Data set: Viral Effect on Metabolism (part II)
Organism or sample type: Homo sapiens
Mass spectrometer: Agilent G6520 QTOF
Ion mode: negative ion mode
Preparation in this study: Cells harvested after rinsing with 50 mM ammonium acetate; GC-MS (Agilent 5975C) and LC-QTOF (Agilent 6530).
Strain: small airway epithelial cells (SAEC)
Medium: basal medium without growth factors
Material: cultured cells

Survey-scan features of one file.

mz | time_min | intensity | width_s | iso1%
194.057 | 5.73 | 3.4e3 | 279 | -
235.044 | 5.80 | 5.4e3 | 97 | 18
221.029 | 5.82 | 7.0e3 | 49 | -
230.992 | 5.88 | 4.0e3 | 49 | -
157.124 | 5.92 | 1.5e4 | 14 | 12
311.170 | 5.97 | 3.3e3 | 226 | -
233.003 | 6.03 | 2.9e3 | 15 | -
209.070 | 6.10 | 9.2e3 | 478 | 13
275.106 | 6.13 | 4.0e3 | 301 | -
143.108 | 6.17 | 9.7e3 | 15 | 14
248.052 | 6.18 | 2.8e3 | 50 | -
263.044 | 6.22 | 3.0e3 | 23 | -
233.046 | 6.25 | 1.4e4 | 554 | -
366.054 | 6.47 | 3.3e3 | 18 | -
301.072 | 6.48 | 3.0e3 | 19 | -
61.989 | 6.52 | 1.0e4 | 18 | -
249.023 | 6.57 | 7.0e3 | 5 | -
372.109 | 6.57 | 3.6e3 | 25 | -
255.029 | 6.68 | 2.9e3 | 8 | -
235.044 | 6.73 | 4.4e3 | 212 | 19
249.027 | 6.77 | 8.3e3 | 8 | -
271.028 | 6.83 | 3.2e3 | 48 | -
115.077 | 6.85 | 3.8e3 | 19 | -
263.045 | 6.85 | 3.2e3 | 36 | -
249.031 | 6.93 | 9.0e3 | 23 | -
230.994 | 7.15 | 3.5e3 | 21 | -
233.002 | 7.28 | 3.1e3 | 23 | -
242.177 | 7.32 | 9.5e3 | 16 | 17
263.043 | 7.47 | 3.4e3 | 32 | -
287.101 | 7.48 | 3.0e3 | 158 | -
194.057 | 7.55 | 2.8e3 | 186 | -
233.003 | 7.60 | 2.8e3 | 14 | -
248.052 | 7.63 | 3.0e3 | 92 | -
262.075 | 7.70 | 2.8e3 | 132 | -
263.046 | 7.73 | 2.9e3 | 5 | -
121.030 | 7.85 | 5.2e3 | 21 | -
263.043 | 7.90 | 3.3e3 | 16 | -
271.026 | 7.93 | 3.3e3 | 71 | 20
230.991 | 7.98 | 3.8e3 | 116 | -
180.993 | 8.07 | 4.2e3 | 245 | -
267.146 | 8.10 | 4.1e3 | 172 | 21
233.002 | 8.13 | 2.8e3 | 19 | -
263.044 | 8.26 | 3.3e3 | 14 | -
230.991 | 8.55 | 4.0e3 | 60 | -
280.987 | 8.55 | 3.2e3 | 22 | -
230.993 | 8.58 | 3.9e3 | 20 | -
271.026 | 8.60 | 2.8e3 | 34 | -
280.987 | 8.68 | 3.1e3 | 131 | -
325.022 | 8.80 | 4.9e3 | 435 | 21
247.048 | 8.85 | 2.4e4 | 303 | -
339.034 | 8.85 | 4.4e3 | 303 | -
274.055 | 8.86 | 5.8e3 | 371 | -
261.058 | 8.86 | 4.7e3 | 81 | -
233.002 | 8.86 | 4.4e3 | 39 | 20
249.033 | 8.90 | 1.2e4 | 129 | 12
345.090 | 8.90 | 3.7e3 | 375 | 26
248.050 | 8.90 | 3.3e3 | 69 | -
248.046 | 8.91 | 3.1e3 | 11 | -
263.042 | 9.15 | 2.8e3 | 9 | -
233.002 | 9.25 | 3.1e3 | 9 | -
120.036 | 9.28 | 4.7e3 | 306 | -
233.002 | 9.40 | 2.6e3 | 14 | -
249.029 | 9.51 | 8.6e3 | 27 | -
230.990 | 9.56 | 3.2e3 | 8 | -
230.989 | 9.71 | 3.4e3 | 9 | -
271.026 | 9.85 | 2.7e3 | 79 | -
230.991 | 10.05 | 3.3e3 | 19 | -
194.941 | 10.08 | 3.5e3 | 235 | -
257.047 | 10.11 | 3.2e3 | 408 | -
275.106 | 10.20 | 3.0e3 | 18 | -
116.963 | 10.21 | 5.2e3 | 208 | -
192.071 | 10.26 | 3.1e3 | 534 | -
449.286 | 10.31 | 2.8e3 | 93 | -
230.988 | 10.36 | 3.5e3 | 15 | -
255.027 | 10.40 | 3.7e3 | 188 | -
188.940 | 10.40 | 3.0e3 | 128 | -
275.109 | 10.45 | 2.8e3 | 6 | -
755.457 | 10.63 | 2.8e3 | 694 | -
230.990 | 10.65 | 3.0e3 | 39 | -
176.984 | 10.70 | 4.0e3 | 181 | -
502.253 | 10.76 | 2.7e3 | 33 | -
122.969 | 10.98 | 3.6e3 | 154 | -
204.914 | 11.06 | 2.9e3 | 156 | -
230.989 | 11.15 | 2.7e3 | 9 | -
463.286 | 11.23 | 2.9e3 | 9 | -
517.284 | 11.28 | 2.7e3 | 31 | 47
174.958 | 11.30 | 2.7e3 | 34 | -
271.028 | 11.35 | 2.8e3 | 20 | -
249.032 | 11.40 | 7.4e3 | 73 | -
230.991 | 11.48 | 2.7e3 | 45 | -
661.370 | 11.58 | 2.7e3 | 224 | -
472.255 | 11.63 | 2.9e3 | 313 | -
513.293 | 11.63 | 2.9e3 | 42 | -
470.255 | 11.70 | 4.1e3 | 242 | -
291.102 | 11.90 | 3.1e3 | 354 | -
414.253 | 12.10 | 3.7e3 | 517 | -
511.309 | 12.11 | 2.7e3 | 8 | -
476.323 | 12.20 | 3.0e3 | 57 | -
230.991 | 12.25 | 2.7e3 | 25 | -
663.357 | 12.26 | 2.8e3 | 274 | -
463.290 | 12.31 | 3.4e3 | 93 | -
225.078 | 12.31 | 2.8e3 | 46 | -
497.278 | 12.35 | 2.7e3 | 278 | -
503.279 | 12.43 | 3.2e3 | 142 | -
249.027 | 12.45 | 6.4e3 | 105 | -
513.290 | 12.45 | 3.2e3 | 175 | -
635.359 | 12.46 | 3.4e3 | 280 | -
517.285 | 12.46 | 3.1e3 | 161 | -
487.283 | 12.51 | 6.6e3 | 281 | -
515.291 | 12.53 | 3.6e3 | 168 | -
511.309 | 12.55 | 2.7e3 | 25 | -
488.279 | 12.58 | 3.0e3 | 49 | -
253.070 | 12.60 | 4.1e3 | 44 | -
271.082 | 12.83 | 3.0e3 | 48 | -
463.292 | 12.95 | 4.0e3 | 34 | -
471.266 | 12.96 | 2.6e3 | 129 | -
138.942 | 12.98 | 3.2e3 | 296 | -
473.283 | 13.00 | 4.9e3 | 198 | -
365.228 | 13.16 | 3.9e3 | 147 | -
253.073 | 13.16 | 3.2e3 | 11 | -
460.307 | 13.16 | 2.7e3 | 9 | -
391.249 | 13.18 | 3.2e3 | 20 | -
515.297 | 13.18 | 3.1e3 | 7 | -
447.275 | 13.20 | 6.2e3 | 669 | -
608.384 | 13.23 | 3.2e3 | 388 | -
463.293 | 13.26 | 4.4e3 | 63 | -
174.958 | 13.26 | 3.5e3 | 144 | -
448.266 | 13.26 | 3.4e3 | 415 | -
221.032 | 13.26 | 2.9e3 | 47 | -
503.278 | 13.28 | 2.7e3 | 13 | -
581.369 | 13.33 | 1.4e4 | 623 | -
304.171 | 13.35 | 3.6e3 | 305 | -
253.071 | 13.36 | 3.2e3 | 16 | 23
609.360 | 13.40 | 2.8e3 | 208 | -
599.378 | 13.41 | 4.8e3 | 610 | -
432.265 | 13.41 | 4.4e3 | 371 | -
488.282 | 13.41 | 3.3e3 | 64 | -
418.254 | 13.41 | 3.1e3 | 356 | -
982.995 | 13.50 | 2.2e4 | 4 | 18
1176.233 | 13.50 | 5.4e3 | 4 | 37
955.972 | 13.50 | 5.1e3 | 5 | -
445.281 | 13.51 | 2.7e3 | 46 | -
503.277 | 13.60 | 2.7e3 | 9 | -
202.055 | 13.63 | 5.1e3 | 420 | -
461.289 | 13.65 | 5.7e3 | 350 | -
607.384 | 13.66 | 7.4e3 | 707 | -
515.294 | 13.66 | 3.3e3 | 153 | -
582.370 | 13.68 | 5.4e3 | 593 | -
174.060 | 13.70 | 4.2e3 | 524 | -
459.311 | 13.71 | 7.5e3 | 306 | -
271.080 | 13.71 | 2.7e3 | 74 | -
624.407 | 13.75 | 2.8e3 | 534 | -
391.248 | 13.80 | 3.6e3 | 152 | -
591.337 | 13.81 | 2.9e3 | 349 | -
489.285 | 13.83 | 5.0e3 | 245 | -
291.103 | 13.83 | 3.4e3 | 243 | -
460.302 | 13.85 | 2.9e3 | 85 | -
249.027 | 13.86 | 5.2e3 | 11 | 16
609.359 | 13.86 | 2.7e3 | 143 | -
475.301 | 13.88 | 3.7e3 | 599 | -
583.352 | 13.88 | 3.0e3 | 256 | -
247.049 | 13.95 | 6.8e3 | 132 | -
514.300 | 14.08 | 4.7e3 | 251 | -
347.212 | 14.10 | 3.2e3 | 272 | -
120.036 | 14.10 | 2.9e3 | 80 | -
416.269 | 14.11 | 1.1e4 | 347 | -
460.303 | 14.26 | 2.8e3 | 54 | -
473.283 | 14.31 | 4.3e3 | 513 | -
488.286 | 14.31 | 3.0e3 | 11 | -
132.998 | 14.55 | 3.1e3 | 222 | -
488.285 | 14.55 | 2.7e3 | 56 | -
174.959 | 14.65 | 3.3e3 | 46 | -
253.071 | 14.68 | 3.7e3 | 87 | -
271.033 | 14.76 | 3.2e3 | 8 | -
460.308 | 14.90 | 2.7e3 | 48 | -
463.293 | 15.03 | 4.1e3 | 73 | -
417.270 | 15.10 | 3.6e3 | 345 | -
196.996 | 15.13 | 5.2e3 | 227 | -
253.068 | 15.13 | 3.3e3 | 6 | -
253.021 | 15.18 | 1.1e4 | 436 | -
330.989 | 15.18 | 3.0e3 | 78 | -
391.250 | 15.20 | 3.7e3 | 400 | -
253.072 | 15.25 | 3.6e3 | 35 | -
275.107 | 15.26 | 3.0e3 | 216 | -
388.971 | 15.30 | 3.6e3 | 28 | -
432.266 | 15.31 | 4.1e3 | 383 | -
329.031 | 15.33 | 1.6e4 | 12 | 13
448.271 | 15.35 | 3.4e3 | 291 | -
463.296 | 15.36 | 4.0e3 | 112 | -
271.030 | 15.36 | 3.9e3 | 276 | -
435.286 | 15.40 | 6.3e3 | 443 | -
489.286 | 15.43 | 3.9e3 | 14 | -
232.926 | 15.46 | 5.7e3 | 155 | -
365.228 | 15.48 | 3.8e3 | 417 | 30
238.979 | 15.56 | 1.3e4 | 17 | -
173.081 | 15.58 | 3.5e3 | 17 | -
489.288 | 15.58 | 3.5e3 | 53 | -
130.994 | 15.60 | 8.2e3 | 18 | -
187.098 | 15.60 | 4.8e3 | 12 | -
133.007 | 15.60 | 3.3e3 | 13 | -
